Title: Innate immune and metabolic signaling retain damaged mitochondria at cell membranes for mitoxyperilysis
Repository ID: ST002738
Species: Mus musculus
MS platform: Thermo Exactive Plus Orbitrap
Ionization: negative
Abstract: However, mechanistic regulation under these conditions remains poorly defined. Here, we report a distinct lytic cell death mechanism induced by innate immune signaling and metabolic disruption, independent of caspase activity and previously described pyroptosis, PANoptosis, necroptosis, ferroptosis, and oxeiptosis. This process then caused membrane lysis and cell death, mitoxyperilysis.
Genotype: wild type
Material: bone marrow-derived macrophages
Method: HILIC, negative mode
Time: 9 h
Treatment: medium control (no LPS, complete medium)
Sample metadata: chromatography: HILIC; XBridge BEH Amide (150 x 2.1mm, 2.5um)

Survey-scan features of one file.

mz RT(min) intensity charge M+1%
121.0295 5.21 5.5e7 1 6
165.0558 5.21 4.9e7 1 7
94.9808 5.21 3.8e7 - -
157.1234 5.21 3.0e7 1 7
115.0401 5.21 2.4e7 - -
277.0174 5.21 1.1e7 1 11
171.1391 5.21 9.9e6 1 10
87.0086 5.21 8.8e6 - -
484.2758 5.21 8.0e6 - -
482.2602 5.21 6.3e6 - -
512.3070 5.21 6.1e6 - -
115.0764 5.21 6.1e6 - -
171.1028 5.21 5.9e6 - -
143.0714 5.21 5.5e6 - -
201.1133 5.21 5.0e6 - -
143.1078 5.21 5.0e6 1 3
271.2276 5.21 4.4e6 - -
463.2646 5.21 4.2e6 - -
157.0870 5.21 4.1e6 - -
209.1547 5.21 3.5e6 - -
173.1183 5.21 3.0e6 - -
455.2414 5.21 3.0e6 - -
185.1183 5.21 2.9e6 - -
216.9810 5.21 2.8e6 - -
73.0291 5.21 2.6e6 - -
293.1755 5.21 2.5e6 - -
299.2590 5.21 2.5e6 - -
159.0663 5.21 2.3e6 - -
180.0337 5.21 2.1e6 - -
187.0975 5.21 1.9e6 - -
103.0400 5.21 1.9e6 - -
185.0820 5.21 1.8e6 - -
239.0594 5.21 1.7e6 - -
297.2435 5.21 1.6e6 1 14
227.1289 5.21 1.5e6 - -
101.0607 5.21 1.4e6 - -
179.0713 5.21 1.4e6 - -
169.0870 5.21 1.4e6 - -
199.0977 5.21 1.3e6 - -
173.0819 5.21 1.3e6 - -
281.2483 5.21 1.3e6 1 21
213.1496 5.21 1.2e6 - -
267.0905 5.21 1.2e6 - -
215.0926 5.21 1.2e6 - -
183.1026 5.21 1.1e6 - -
265.0747 5.21 1.1e6 - -
269.1388 5.21 1.1e6 - -
99.0452 5.21 1.0e6 - -
179.0350 5.21 9.9e5 - -
885.5531 5.25 8.2e7 1 48
883.5379 5.25 4.1e7 1 51
857.5229 5.25 2.0e7 1 47
255.2329 5.25 1.1e7 1 15
116.9286 5.25 8.8e6 - -
307.1121 5.25 3.0e6 - -
881.5225 5.25 2.8e6 1 59
871.5389 5.25 2.2e6 1 57
137.0244 5.25 2.0e6 1 2
873.5548 5.25 1.9e6 1 50
371.0594 5.25 1.1e6 1 11
847.5747 5.25 1.1e6 - -
843.5439 5.25 1.0e6 - -
861.5539 5.28 5.2e7 1 50
835.5365 5.28 1.7e7 1 49
859.5388 5.28 1.1e7 1 45
833.5211 5.28 1.0e7 1 56
788.5482 5.28 6.7e6 1 49
786.5323 5.28 5.3e6 1 42
202.1085 5.28 4.0e6 - -
283.2641 5.28 3.8e6 1 20
810.5322 5.28 1.9e6 1 42
847.5392 5.28 1.8e6 1 48
812.5481 5.28 1.4e6 1 50
251.0924 5.28 1.3e6 - -
129.0194 5.32 2.0e7 1 5
85.0293 5.32 1.6e7 1 4
760.5173 5.32 6.8e6 1 44
807.5059 5.32 2.9e6 1 46
732.4841 5.32 1.4e6 1 45
758.5013 5.32 1.4e6 1 48
131.0350 5.36 1.2e6 1 4
60.0166 5.36 1.0e6 - -
141.0170 5.45 2.3e6 1 3
89.0242 5.45 1.6e6 1 2
135.9710 5.65 9.9e5 - -
115.0401 5.69 2.0e6 1 3
80.9165 6.07 9.8e6 - -
78.9186 6.07 9.7e6 - -
80.9165 7.27 1.3e8 - -
78.9186 7.27 1.3e8 - -
160.8430 7.27 1.4e6 - -
169.8496 7.27 1.1e6 - -
277.0174 7.35 1.4e6 1 13
122.9758 7.47 1.1e7 1 2
166.0180 7.59 1.6e6 1 4
269.1309 7.64 1.0e6 1 11
129.0557 7.72 2.0e7 1 7
161.0245 7.80 2.3e6 1 7
353.0490 8.00 3.3e7 1 21
115.0401 8.00 1.2e7 - -
117.0558 8.21 1.3e6 1 4
332.0591 8.70 2.3e6 1 10
134.8655 8.87 2.6e6 - -
197.8081 9.07 3.6e6 - -
195.8110 9.07 2.9e6 - -
333.1112 9.07 2.8e6 1 16
160.8422 9.07 2.5e6 - -
162.8393 9.07 2.4e6 1 2
199.8051 9.07 1.7e6 1 2
192.0668 9.11 9.1e6 1 10
94.9250 9.28 3.7e6 - -
172.9915 9.36 4.4e6 1 4
166.0510 9.36 1.2e6 1 5
129.0194 9.40 3.7e7 1 5
192.0490 9.40 3.6e7 1 11
85.0293 9.40 2.9e7 1 4
333.0915 9.40 2.2e7 1 17
116.9286 9.40 6.3e6 - -
289.1015 9.40 6.1e6 1 14
131.0350 9.40 2.0e6 1 5
73.0291 9.40 1.9e6 - -
760.5175 9.40 1.8e6 1 42
369.0682 9.40 1.5e6 1 15
248.0799 9.40 1.0e6 2 22
94.9808 9.44 1.6e6 - -
178.0511 9.48 4.6e6 1 8
555.2737 9.56 2.7e6 1 28
92.9280 9.64 6.2e6 - -
94.9250 9.64 4.1e6 - -
509.2882 9.68 1.8e7 1 27
181.0005 9.68 1.2e6 1 4
115.0401 9.72 2.0e7 1 5
279.0808 9.72 4.4e6 1 11
303.1384 9.72 2.0e6 1 11
117.0558 9.80 3.6e6 1 4
483.2726 9.80 1.4e6 1 23
87.0086 9.80 1.1e6 - -
481.2570 9.85 1.8e6 1 21
128.0177 9.85 1.3e6 - -
134.8948 9.89 3.8e6 - -
190.0545 9.93 9.2e6 1 7
332.0590 9.93 1.5e6 1 9
136.8918 9.93 1.3e6 - -
134.8654 10.09 1.9e6 - -
321.0949 10.13 2.8e6 1 10
307.1122 10.22 1.2e6 1 14
737.5393 10.30 1.5e7 1 44
761.5853 10.30 3.7e6 1 44
202.1086 10.34 1.8e6 1 7
103.0401 10.38 1.7e6 1 3
709.5084 10.38 1.1e6 1 40
168.0667 10.46 4.8e6 1 8
150.0561 10.46 1.3e6 1 6
834.5319 10.59 1.4e6 - -
263.0439 10.59 1.3e6 1 8
810.5323 10.63 1.0e6 1 45
192.0668 10.67 3.5e6 1 9
885.5535 10.71 1.4e7 1 49
883.5383 10.71 4.9e6 1 50
464.3147 10.71 3.2e6 1 22
462.2990 10.75 3.5e6 1 22
786.5326 10.75 3.0e6 1 45
737.5391 10.79 6.0e6 1 43
857.5230 10.79 2.3e6 1 52
761.5850 10.79 1.1e6 1 48
436.2834 10.83 9.4e6 1 23
788.5481 10.83 6.2e6 1 45
178.0511 10.83 5.2e6 - -
760.5172 10.83 4.9e6 1 42
859.5391 10.83 1.6e6 1 47
732.4842 10.83 1.1e6 1 41
861.5542 10.87 9.9e6 1 51
558.3338 10.87 4.0e6 1 27
60.0167 10.87 1.6e6 - -
556.3183 10.92 2.3e6 1 27
833.5213 10.92 2.0e6 - -
835.5368 10.96 4.9e6 1 48
530.3014 11.00 9.8e6 1 27
554.3470 11.00 1.3e6 1 27
480.3094 11.04 1.1e7 1 24
181.0508 11.04 2.6e6 1 6
478.2939 11.08 2.9e6 1 23
516.3222 11.08 1.0e6 - -
452.2783 11.16 4.2e6 1 21
464.3146 11.16 1.4e6 1 20
462.2990 11.20 1.4e6 1 22
558.3339 11.25 1.5e6 1 26
160.8422 11.29 5.9e6 - -
162.8393 11.29 5.5e6 - -
436.2835 11.29 3.3e6 1 22
164.8363 11.29 1.7e6 - -
621.3065 11.29 1.6e6 1 30
190.0545 11.33 8.1e6 1 7
530.3014 11.37 4.2e6 1 24
619.2907 11.37 2.7e6 1 33
597.3049 11.41 4.8e6 1 31
480.3094 11.41 3.1e6 1 23
524.2989 11.49 3.8e6 1 24
452.2783 11.58 1.4e6 1 21
599.3204 11.62 2.0e7 1 29
